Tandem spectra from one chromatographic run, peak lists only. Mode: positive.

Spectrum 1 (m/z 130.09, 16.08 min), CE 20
{84.08, 999};
{130.09, 164};
{85.09, 75}

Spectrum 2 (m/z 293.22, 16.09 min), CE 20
{147.12, 999};
{130.09, 413};
{84.08, 268};
{148.12, 71};
{131.09, 32};
{129.11, 26};
{70.07, 14}

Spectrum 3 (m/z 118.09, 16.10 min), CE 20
{118.09, 999}

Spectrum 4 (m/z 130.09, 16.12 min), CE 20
{84.08, 999};
{130.09, 164};
{85.09, 41};
{70.07, 21}

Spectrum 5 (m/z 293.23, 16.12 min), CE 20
{147.12, 999};
{130.09, 430};
{84.08, 280};
{148.12, 66};
{131.09, 34};
{129.11, 17};
{116.08, 14};
{85.09, 12}

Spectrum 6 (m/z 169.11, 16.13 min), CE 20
{124.09, 999}

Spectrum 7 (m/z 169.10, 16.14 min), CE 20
{124.09, 999}

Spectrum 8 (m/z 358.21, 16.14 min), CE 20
{212.10, 999}

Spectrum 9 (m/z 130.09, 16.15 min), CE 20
{84.08, 999};
{130.09, 167};
{85.09, 51};
{70.07, 18}

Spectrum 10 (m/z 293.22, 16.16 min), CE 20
{147.12, 999};
{130.09, 431};
{84.08, 235};
{148.12, 77};
{131.09, 30};
{129.11, 20};
{85.09, 15}

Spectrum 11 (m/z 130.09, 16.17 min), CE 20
{84.08, 999};
{130.09, 141};
{85.09, 43};
{67.06, 21}

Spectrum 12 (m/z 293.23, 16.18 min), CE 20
{147.12, 999};
{130.09, 398};
{84.08, 250};
{148.12, 64};
{129.11, 25};
{131.10, 24};
{85.09, 16}

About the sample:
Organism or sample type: Homo sapiens
Mass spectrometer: Bruker Impact II QqTOF
Study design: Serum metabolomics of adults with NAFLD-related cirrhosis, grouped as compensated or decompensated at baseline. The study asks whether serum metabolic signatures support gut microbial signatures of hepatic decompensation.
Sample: clinical group: compensated NAFLD-related cirrhosis; method: HILIC; SeQuant ZIC-pHILIC Column; Bruker Impact II QqTOF; material: serum; chromatography: HILIC; SeQuant ZIC-pHILIC Column
Data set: Cirrhosis-related metabolomics study
Repository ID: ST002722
